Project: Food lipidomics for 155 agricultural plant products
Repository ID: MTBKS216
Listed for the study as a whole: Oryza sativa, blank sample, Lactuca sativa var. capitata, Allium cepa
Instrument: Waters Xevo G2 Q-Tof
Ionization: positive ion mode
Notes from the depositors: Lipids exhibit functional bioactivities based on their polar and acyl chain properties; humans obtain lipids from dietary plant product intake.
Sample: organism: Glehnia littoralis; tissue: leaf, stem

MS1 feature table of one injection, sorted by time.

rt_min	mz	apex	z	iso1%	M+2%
2.13	495.300	5.0e2	-	-	-
2.13	199.167	4.4e2	-	-	-
2.13	137.134	3.7e2	-	-	-
2.15	287.236	1.0e3	-	-	-
2.15	312.358	7.7e2	-	-	-
2.15	179.071	4.6e2	-	-	-
2.15	287.087	2.8e2	-	-	-
2.17	271.101	9.6e2	-	-	-
2.17	619.438	7.7e2	-	-	-
2.17	465.287	6.0e2	-	-	-
2.17	153.125	2.6e2	-	-	-
2.19	452.278	1.6e3	1	40	-
2.19	219.178	3.7e2	-	-	-
2.19	177.053	3.6e2	-	-	-
2.21	407.221	1.8e3	-	-	-
2.21	429.201	1.2e3	-	-	-
2.21	421.199	1.1e3	-	-	-
2.21	832.460	9.1e2	-	-	-
2.21	399.215	5.7e2	-	-	-
2.21	633.403	2.6e2	-	-	-
2.25	599.408	1.1e3	-	-	-
2.25	171.149	7.3e2	-	-	-
2.25	161.062	3.1e2	-	-	-
2.26	337.271	1.9e3	-	-	-
2.26	338.265	7.4e2	-	-	-
2.26	169.137	3.4e2	-	-	-
2.28	245.226	2.2e3	-	-	-
2.28	378.266	7.5e2	-	-	-
2.28	169.129	5.7e2	-	-	-
2.28	135.118	3.1e2	-	-	-
2.28	704.486	2.9e2	-	-	-
2.30	372.311	2.1e3	-	-	-
2.31	602.432	7.1e2	-	-	-
2.31	633.410	4.9e2	-	-	-
2.31	814.509	4.5e2	-	-	-
2.31	338.283	3.9e2	-	-	-
2.33	454.258	1.4e3	-	-	-
2.33	190.959	9.6e2	-	-	-
2.33	300.295	3.4e2	-	-	-
2.34	287.238	1.8e3	-	-	-
2.34	720.486	6.6e2	-	-	-
2.34	151.114	3.7e2	-	-	-
2.34	772.478	1.0e3	-	-	-
2.36	702.472	7.1e2	-	-	-
2.36	203.037	6.5e2	-	-	-
2.36	831.459	6.2e2	-	-	-
2.36	426.266	5.5e2	-	-	-
2.36	616.400	4.2e2	-	-	-
2.37	465.276	8.9e2	-	-	-
2.37	337.138	4.2e2	-	-	-
2.37	288.237	3.4e2	-	-	-
2.37	721.490	2.9e2	-	-	-
2.37	453.282	2.7e2	-	-	-
2.38	580.395	1.1e3	1	55	-
2.38	650.329	8.2e2	-	-	-
2.40	439.221	3.6e2	-	-	-
2.40	405.200	3.3e2	-	-	-
2.40	660.426	7.6e2	-	-	-
2.40	413.359	5.0e2	-	-	-
2.40	391.282	3.1e2	-	-	-
2.40	395.302	3.0e2	-	-	-
2.41	269.222	1.1e3	-	-	-
2.41	425.257	1.0e3	-	-	-
2.41	617.416	6.0e2	-	-	-
2.43	147.935	7.6e2	-	-	-
2.43	429.207	6.5e2	-	-	-
2.43	301.214	4.0e2	-	-	-
2.43	830.481	3.9e2	-	-	-
2.43	271.093	3.5e2	-	-	-
2.44	269.227	8.8e2	-	-	-
2.44	407.218	6.9e2	-	-	-
2.44	203.185	5.6e2	-	-	-
2.44	356.191	4.6e2	-	-	-
2.44	373.312	3.4e2	1	29	-
2.44	271.100	3.3e2	-	-	-
2.46	203.032	1.1e3	-	-	-
2.46	407.224	5.4e2	-	-	-
2.46	217.045	4.9e2	-	-	-
2.47	205.195	1.1e3	-	-	-
2.48	379.286	3.9e2	-	-	-
2.49	306.244	1.7e3	-	-	-
2.49	181.121	1.7e3	-	-	-
2.49	190.957	9.6e2	-	-	-
2.49	285.222	5.5e2	-	-	-
2.49	203.037	3.7e2	-	-	-
2.49	133.099	2.6e2	-	-	-
2.51	748.464	1.2e3	-	-	-
2.51	491.351	3.5e2	-	-	-
2.52	188.961	4.6e2	-	-	-
2.52	582.393	3.7e2	-	-	-
2.52	237.181	2.8e2	-	-	-
2.53	696.479	7.1e2	-	-	-
2.53	167.104	4.2e2	-	-	-
2.54	567.391	1.0e3	-	-	-
2.54	617.418	9.2e2	-	-	-
2.54	790.520	3.7e2	-	-	-
2.54	615.413	3.4e2	-	-	-
2.54	287.230	2.9e2	-	-	-
2.55	604.420	5.9e2	-	-	-
2.55	219.173	3.0e2	-	-	-
2.56	283.284	8.8e2	-	-	-
2.56	678.466	5.4e2	-	-	-
2.56	270.274	4.3e2	-	-	-
2.56	125.105	3.0e2	-	-	-
2.56	235.171	2.7e2	-	-	-
2.57	181.125	1.4e3	-	-	-
2.57	1087.901	4.7e2	-	-	-
2.57	279.158	3.7e2	-	-	-
2.58	618.418	7.3e2	-	-	-
2.58	357.291	3.8e2	-	-	-
2.58	586.442	2.8e2	-	-	-
2.58	301.254	2.8e2	-	-	-
2.59	272.237	6.9e2	-	-	-
2.59	829.562	4.2e2	-	-	-
2.59	637.425	2.6e2	-	-	-
2.59	702.458	2.6e2	-	-	-
2.60	415.293	8.1e2	-	-	-
2.60	1076.898	6.3e2	-	-	-
2.60	357.302	5.0e2	-	-	-
2.60	170.133	4.0e2	-	-	-
2.61	828.534	2.1e3	1	58	-
2.61	567.418	1.0e3	-	-	-
2.61	1082.890	6.8e2	-	-	-
2.61	1083.556	6.7e2	-	-	-
2.62	618.428	9.6e2	-	-	-
2.63	1077.229	1.4e3	3	124	-
2.63	1077.893	1.1e3	-	-	-
2.63	271.233	8.8e2	-	-	-
2.64	566.381	1.3e3	-	-	-
2.64	171.147	6.6e2	-	-	-
2.64	335.238	2.9e2	-	-	-
2.64	128.107	2.7e2	-	-	-
2.65	801.467	1.3e3	-	-	-
2.65	1083.232	7.4e2	-	-	-
2.65	785.458	7.0e2	-	-	-
2.65	271.272	6.2e2	-	-	-
2.65	619.437	5.9e2	-	-	-
2.65	607.287	4.3e2	-	-	-
2.65	285.217	3.7e2	-	-	-
2.67	745.489	1.8e3	-	-	-
2.67	111.090	4.7e2	-	-	-
2.67	747.494	3.4e2	-	-	-
2.67	594.405	2.8e2	-	-	-
2.67	785.492	1.0e3	-	-	-
2.67	778.508	7.8e2	-	-	-
2.67	170.124	7.1e2	-	-	-
2.67	615.401	4.5e2	-	-	-
2.68	149.930	8.6e2	-	-	-
2.68	489.256	4.0e2	-	-	-
2.68	391.286	3.5e2	-	-	-
2.68	445.353	3.1e2	-	-	-
2.69	987.592	7.4e2	-	-	-
2.69	566.408	5.3e2	-	-	-
2.71	228.195	1.7e3	-	-	-
2.71	567.390	1.0e3	-	-	-
2.71	987.622	8.4e2	-	-	-
2.71	491.355	8.1e2	-	-	-
2.71	301.211	4.4e2	-	-	-
2.72	379.303	6.5e2	-	-	-
2.72	1048.321	5.9e2	-	-	-
2.72	1077.916	5.7e2	-	-	-
2.72	602.323	5.3e2	-	-	-
2.72	778.521	4.6e2	-	-	-
2.72	1073.262	3.4e2	-	-	-
2.73	181.123	8.2e2	-	-	-
2.73	761.480	4.1e2	-	-	-
2.73	733.468	3.4e2	-	-	-
2.73	783.465	3.0e2	-	-	-
2.73	380.296	2.8e2	-	-	-
2.74	1048.060	8.6e2	-	-	-
2.74	508.304	4.5e2	-	-	-
2.74	129.100	3.7e2	-	-	-
2.74	199.166	2.7e2	-	-	-
2.75	745.500	5.7e2	-	-	-
2.75	773.505	5.0e2	-	-	-
2.75	1047.809	4.9e2	-	-	-
2.75	988.611	4.2e2	-	-	-
2.75	269.226	3.8e2	-	-	-
2.75	149.022	3.8e2	-	-	-
2.75	201.163	3.6e2	-	-	-
2.75	822.536	3.0e2	-	-	-
2.76	576.369	4.1e2	-	-	-
2.76	207.159	3.3e2	-	-	-
2.77	804.538	1.9e3	1	29	-
2.77	272.242	6.9e2	-	-	-
2.77	351.265	3.3e2	-	-	-
2.77	690.509	2.6e2	-	-	-
2.78	745.464	5.6e2	-	-	-
2.78	215.178	3.0e2	-	-	-
2.78	814.554	2.9e2	-	-	-
2.79	785.479	1.1e3	-	-	-
2.79	328.319	7.1e2	-	-	-
2.79	187.145	2.7e2	-	-	-
2.80	800.500	1.2e3	1	61	-
2.80	188.957	8.4e2	-	-	-
2.80	492.314	3.2e2	-	-	-
2.80	843.561	3.1e2	-	-	-
2.80	463.378	2.9e2	-	-	-
2.80	741.469	2.7e2	-	-	-
2.82	822.545	5.0e2	-	-	-
